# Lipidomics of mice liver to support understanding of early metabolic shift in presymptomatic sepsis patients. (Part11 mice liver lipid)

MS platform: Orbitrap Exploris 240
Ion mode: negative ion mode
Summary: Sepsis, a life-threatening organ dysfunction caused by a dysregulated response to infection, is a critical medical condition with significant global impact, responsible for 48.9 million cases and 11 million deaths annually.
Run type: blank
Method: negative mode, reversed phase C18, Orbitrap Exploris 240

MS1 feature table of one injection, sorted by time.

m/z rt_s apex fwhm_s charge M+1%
512.166 576 4.4e4 13 - -
433.871 576 4.0e4 17 - -
429.877 576 2.9e4 15 - -
244.849 576 2.6e4 38 - -
310.905 576 2.5e4 19 - -
374.906 577 2.8e4 7 - -
690.843 577 2.7e4 5 - -
593.122 577 2.5e4 11 - -
341.913 577 4.9e4 19 - -
619.787 577 4.2e4 36 - -
497.865 577 3.0e4 8 - -
283.856 577 2.9e4 8 - -
706.760 578 2.6e4 14 - -
543.224 578 2.4e4 6 - -
842.797 579 3.1e4 7 - -
496.103 579 2.6e4 22 - -
306.909 579 2.6e4 15 - -
384.935 579 2.5e4 25 - -
728.812 580 3.2e4 17 - -
358.860 580 2.6e4 28 - -
441.892 581 3.6e4 46 - -
684.827 581 3.1e4 19 - -
598.854 581 2.9e4 18 - -
206.979 581 2.9e4 19 - -
322.905 581 2.9e4 9 - -
568.832 582 3.0e4 8 - -
234.761 582 2.5e4 80 - -
550.856 582 2.5e4 10 - -
313.968 583 5.0e4 5 - -
227.796 583 4.1e4 5 - -
271.921 583 3.2e4 7 - -
200.859 583 2.6e4 7 - -
418.071 583 2.5e4 7 - -
692.777 583 2.9e4 5 - -
388.874 583 2.6e4 11 - -
650.803 584 3.5e4 17 - -
590.834 584 3.5e4 28 - -
217.850 584 3.1e4 57 - -
790.783 585 3.4e4 50 - -
220.845 585 3.4e4 91 - -
687.773 585 2.6e4 9 - -
284.925 585 2.6e4 13 - -
625.803 587 3.3e4 5 - -
231.871 587 2.9e4 11 - -
401.882 587 2.8e4 18 - -
391.887 587 2.6e4 8 - -
618.785 587 2.9e4 10 - -
520.833 588 3.5e4 3 - -
526.849 588 3.1e4 9 - -
269.933 588 2.8e4 47 - -
562.817 589 3.2e4 65 - -
612.828 589 2.6e4 15 - -
836.778 589 4.0e4 9 - -
362.941 589 3.4e4 6 - -
654.808 590 5.1e4 42 - -
402.885 591 2.6e4 9 - -
544.840 593 4.0e4 25 - -
718.786 593 3.6e4 6 - -
690.843 593 3.6e4 9 - -
374.846 593 3.4e4 22 - -
336.931 593 2.6e4 8 - -
203.978 593 4.2e4 7 - -
684.827 593 3.4e4 49 - -
848.749 593 2.7e4 8 - -
340.203 594 2.7e4 5 - -
227.494 595 3.4e4 36 - -
608.330 595 2.9e4 32 - -
310.905 595 2.5e4 5 - -
257.956 595 3.2e4 24 - -
324.882 595 2.6e4 38 - -
690.777 596 3.1e4 30 - -
301.863 597 2.5e4 8 - -
526.849 597 3.7e4 5 - -
201.802 598 5.6e4 7 - -
619.786 598 3.8e4 7 - -
271.921 598 3.5e4 21 - -
351.942 598 3.3e4 5 - -
205.988 598 2.8e4 7 - -
381.858 598 2.8e4 7 - -
312.857 598 2.6e4 16 - -
593.852 599 2.9e4 7 - -
728.811 599 2.6e4 5 - -
284.856 599 2.6e4 20 - -
444.106 600 3.9e4 11 - -
227.894 600 3.7e4 22 - -
222.028 600 3.3e4 16 - -
223.886 600 3.2e4 12 - -
371.901 600 3.1e4 30 - -
618.783 600 2.9e4 7 - -
616.224 600 2.5e4 9 - -
734.761 600 2.5e4 3 - -
306.859 601 3.9e4 16 - -
232.764 601 3.5e4 18 - -
424.843 602 3.0e4 101 - -
362.935 603 4.0e4 11 - -
706.760 603 3.6e4 26 - -
848.748 603 3.1e4 5 - -
476.852 603 2.9e4 16 - -
346.882 603 2.6e4 8 - -
493.111 603 2.6e4 4 - -
517.112 604 3.6e4 12 - -
311.875 604 2.5e4 8 - -
758.765 605 3.3e4 7 - -
690.843 605 2.7e4 12 - -
366.911 606 2.6e4 9 - -
519.849 606 2.6e4 9 - -
656.808 607 3.4e4 48 - -
349.944 607 5.0e4 40 - -
429.877 607 3.9e4 23 - -
225.002 607 2.5e4 32 - -
274.960 607 2.5e4 6 - -
508.815 608 4.1e4 14 - -
658.822 608 3.1e4 7 - -
231.871 609 3.1e4 21 - -
322.905 609 2.9e4 9 - -
630.804 609 2.8e4 53 - -
465.247 609 4.2e4 15 - -
503.140 609 2.6e4 7 - -
362.941 610 3.7e4 16 - -
385.879 610 2.4e4 12 - -
515.115 611 3.6e4 25 - -
206.979 611 2.8e4 7 - -
718.785 611 2.6e4 14 - -
650.800 612 2.5e4 18 - -
227.495 612 2.5e4 26 - -
232.922 612 2.5e4 52 - -
313.968 613 3.4e4 11 - -
577.808 613 3.1e4 3 - -
504.804 613 3.0e4 26 - -
495.108 613 2.8e4 9 - -
352.854 614 3.9e4 9 - -
752.814 614 3.1e4 4 - -
503.863 614 2.8e4 11 - -
590.835 614 2.5e4 5 - -
473.852 615 2.8e4 7 - -
716.777 615 2.5e4 9 - -
543.224 616 2.6e4 4 - -
452.863 616 3.3e4 9 - -
312.857 616 3.0e4 17 - -
832.766 616 2.6e4 7 - -
462.819 617 2.5e4 5 - -
528.863 618 4.3e4 9 - -
826.752 619 2.7e4 10 - -
666.780 620 2.5e4 8 - -
764.781 620 3.5e4 19 - -
619.787 620 3.0e4 21 - -
391.031 620 2.7e4 6 - -
227.894 621 4.1e4 9 - -
273.827 621 3.1e4 4 - -
427.858 621 3.1e4 12 - -
625.804 621 2.9e4 12 - -
205.988 621 2.8e4 4 - -
351.941 621 2.6e4 17 - -
702.748 621 2.5e4 16 - -
299.919 622 2.7e4 13 - -
622.788 622 2.6e4 5 - -
244.849 622 2.8e4 25 - -
355.101 622 2.4e4 10 - -
616.839 623 3.2e4 20 - -
396.891 623 3.0e4 24 - -
311.875 623 2.7e4 33 - -
257.955 625 3.2e4 135 - -
624.794 625 2.8e4 10 - -
284.950 625 2.5e4 7 - -
722.795 626 4.4e4 33 - -
436.817 626 3.7e4 6 - -
371.901 626 2.6e4 3 - -
250.980 626 3.2e4 20 - -
374.846 626 2.8e4 19 - -
280.825 627 4.6e4 44 - -
650.799 627 3.8e4 10 - -
1096.219 627 3.8e4 9 - -
728.812 627 3.2e4 20 - -
496.103 627 3.0e4 61 - -
838.722 627 2.8e4 7 - -
718.788 627 2.7e4 14 - -
503.140 627 2.5e4 5 - -
568.833 628 3.2e4 17 - -
232.922 628 2.8e4 16 - -
206.855 628 2.5e4 37 - -
1098.216 628 2.5e4 7 - -
780.760 628 3.2e4 32 - -
326.904 628 2.5e4 25 - -
1095.218 629 4.2e4 10 - -
336.931 629 2.5e4 21 - -
1097.217 630 3.6e4 11 - -
698.793 630 2.6e4 12 - -
388.874 630 3.2e4 13 - -
690.843 630 3.2e4 12 - -
526.848 630 3.0e4 10 - -
548.851 630 2.5e4 4 - -
628.873 630 2.5e4 12 - -
648.789 631 3.0e4 7 - -
340.203 631 2.7e4 14 - -
384.935 631 2.6e4 3 - -
391.887 631 2.5e4 22 - -
346.881 631 2.5e4 10 - -
293.179 631 2.5e4 8 - -
515.115 632 3.8e4 14 - -
324.882 632 3.2e4 18 - -
608.330 632 2.5e4 7 - -
655.822 632 2.5e4 5 - -
263.852 632 4.0e4 8 - -
339.915 632 3.9e4 10 - -
344.885 632 2.8e4 34 - -
495.845 632 2.5e4 5 - -
450.846 632 2.5e4 6 - -
205.988 633 3.0e4 8 - -
842.732 634 3.8e4 9 - -
306.859 634 3.1e4 19 - -
630.805 635 2.6e4 24 - -
848.745 635 3.5e4 5 - -
329.086 635 2.8e4 6 - -
310.859 635 2.5e4 60 - -
706.760 637 2.7e4 28 - -
718.784 637 3.6e4 10 - -
690.777 637 2.9e4 14 - -
232.922 638 3.2e4 3 - -
598.854 639 3.4e4 31 - -
634.762 639 3.3e4 14 - -
401.882 639 2.6e4 22 - -
774.746 639 2.5e4 5 - -
280.905 639 3.9e4 10 - -
362.934 639 3.5e4 5 - -
590.835 639 3.4e4 18 - -
309.860 639 2.4e4 5 - -
587.837 640 2.9e4 17 - -
571.851 640 2.4e4 6 - -
320.875 641 3.6e4 68 - -
618.783 641 3.6e4 9 - -
465.247 641 3.3e4 25 - -
526.848 641 2.7e4 9 - -
273.827 641 2.6e4 12 - -
758.765 641 2.8e4 19 - -
269.933 641 2.7e4 43 - -
544.840 643 3.0e4 20 - -
212.946 643 3.1e4 80 - -
230.766 643 3.1e4 12 - -
593.122 643 2.8e4 41 - -
300.004 643 2.8e4 7 - -
416.074 643 2.7e4 32 - -
366.911 643 2.6e4 37 - -
391.887 644 2.5e4 6 - -
764.781 645 3.7e4 111 - -
271.921 645 3.0e4 15 - -
684.827 645 3.5e4 16 - -
336.931 645 3.0e4 10 - -
222.028 647 2.7e4 16 - -
244.849 647 3.1e4 32 - -
836.778 648 3.2e4 47 - -
616.839 649 2.5e4 18 - -
326.904 649 2.6e4 22 - -
324.943 649 2.6e4 9 - -
346.882 651 3.1e4 30 - -
848.747 651 2.9e4 6 - -
501.858 651 2.6e4 12 - -
628.873 651 2.9e4 8 - -
916.736 651 2.6e4 8 - -
752.814 651 2.6e4 18 - -
646.779 651 2.5e4 7 - -
241.946 652 5.9e4 5 - -
227.796 652 5.1e4 8 - -
227.493 652 2.5e4 17 - -
712.774 653 4.6e4 12 - -
842.734 653 3.1e4 6 - -
842.795 653 2.6e4 14 - -
519.850 653 2.4e4 28 - -
718.786 653 3.4e4 9 - -
728.812 653 3.0e4 16 - -
358.860 653 2.5e4 19 - -
708.757 654 3.1e4 9 - -
790.783 655 3.8e4 22 - -
429.877 655 4.1e4 11 - -
420.841 655 3.8e4 7 - -
351.942 655 3.7e4 11 - -
306.909 655 3.7e4 9 - -
299.919 655 3.4e4 28 - -
273.827 655 3.0e4 11 - -
254.924 655 2.5e4 13 - -
774.747 656 5.1e4 8 - -
418.072 656 2.6e4 28 - -
525.866 657 3.5e4 23 - -
780.826 657 2.5e4 9 - -
313.968 657 4.9e4 16 - -
227.894 657 3.9e4 5 - -
702.750 657 3.1e4 6 - -
227.495 657 2.7e4 12 - -
550.795 657 2.5e4 7 - -
253.960 657 2.4e4 7 - -
293.179 658 2.5e4 20 - -
702.808 659 3.4e4 15 - -
299.919 661 3.0e4 3 - -
200.859 661 2.6e4 8 - -
227.796 662 3.6e4 13 - -
557.816 662 3.4e4 30 - -
446.103 662 2.5e4 7 - -
520.832 662 3.9e4 38 - -
427.858 662 3.7e4 57 - -
616.224 662 2.6e4 16 - -
344.885 662 2.5e4 28 - -
910.723 663 2.5e4 8 - -
650.798 664 3.8e4 13 - -
274.960 664 3.5e4 25 - -
690.778 664 3.4e4 14 - -
696.794 664 4.8e4 93 - -
698.791 664 2.4e4 7 - -
362.940 666 4.4e4 7 - -
465.247 666 2.9e4 88 - -
328.881 666 3.2e4 26 - -
260.983 667 2.4e4 24 - -
562.818 668 3.0e4 36 - -
200.859 668 5.7e4 2 - -
211.949 668 3.6e4 20 - -
258.952 668 2.6e4 4 - -
391.031 669 2.9e4 26 - -
371.901 669 2.6e4 79 - -
374.907 670 3.2e4 13 - -
216.937 670 3.1e4 75 - -
572.791 670 2.6e4 25 - -
227.894 670 2.4e4 5 - -
440.908 670 2.4e4 6 - -
690.843 671 3.2e4 52 - -
496.103 672 3.2e4 26 - -
526.849 672 3.2e4 26 - -
666.778 672 2.5e4 8 - -
608.331 672 3.3e4 38 - -
616.839 673 2.9e4 42 - -
625.803 674 2.7e4 34 - -
628.873 674 2.6e4 11 - -
758.763 674 3.1e4 9 - -
770.795 674 2.4e4 5 - -
509.880 675 3.1e4 5 - -
684.826 676 3.1e4 40 - -
786.772 676 2.6e4 7 - -
716.776 676 2.5e4 11 - -
698.791 676 3.9e4 16 - -
517.112 676 3.0e4 5 - -
556.807 677 2.5e4 7 - -
416.074 678 3.8e4 18 - -
284.950 678 2.9e4 4 - -
352.854 678 4.4e4 4 - -
634.760 678 3.0e4 10 - -
373.904 679 2.9e4 5 - -
706.759 680 3.2e4 13 - -
593.122 680 2.6e4 10 - -
728.752 680 3.1e4 5 - -
650.797 681 3.9e4 11 - -
780.760 681 3.8e4 57 - -
440.909 681 2.8e4 11 - -
784.765 681 2.5e4 3 - -
616.224 682 3.2e4 10 - -
503.140 682 2.7e4 11 - -
244.849 682 3.3e4 9 - -
384.935 682 3.0e4 30 - -
217.850 683 3.3e4 38 - -
718.785 683 2.5e4 20 - -
424.843 684 2.9e4 5 - -
362.940 684 3.8e4 16 - -
473.852 684 2.8e4 11 - -
758.764 684 2.7e4 15 - -
269.933 685 2.9e4 19 - -
544.840 686 3.1e4 27 - -
374.846 686 3.1e4 9 - -
284.950 686 2.6e4 10 - -
306.858 687 3.5e4 35 - -
385.879 687 3.0e4 19 - -
752.814 687 2.7e4 13 - -
656.808 688 3.2e4 55 - -
619.787 688 2.5e4 31 - -
362.935 690 4.8e4 14 - -
225.001 690 2.8e4 5 - -
555.871 690 2.5e4 6 - -
351.942 690 2.6e4 7 - -
501.858 690 2.4e4 11 - -
452.845 691 3.0e4 64 - -
836.780 692 3.7e4 15 - -
630.805 692 3.0e4 43 - -
358.861 692 2.8e4 13 - -
306.909 692 2.6e4 29 - -
333.895 692 2.4e4 9 - -
640.837 692 2.4e4 7 - -
216.780 693 3.6e4 25 - -
598.795 693 3.0e4 6 - -
838.719 694 3.8e4 5 - -
565.282 694 3.8e4 14 - -
227.494 694 3.0e4 42 - -
790.782 694 2.9e4 14 - -
301.863 694 2.6e4 12 - -
232.922 694 2.5e4 9 - -
290.934 694 5.1e4 9 - -
832.769 694 2.8e4 14 - -
562.817 694 2.6e4 13 - -
310.905 694 2.5e4 7 - -
568.832 695 3.8e4 7 - -
517.112 695 3.7e4 36 - -
208.936 695 3.5e4 23 - -
460.857 695 3.2e4 5 - -
640.777 695 2.9e4 5 - -
572.791 695 2.8e4 23 - -
666.779 695 2.6e4 8 - -
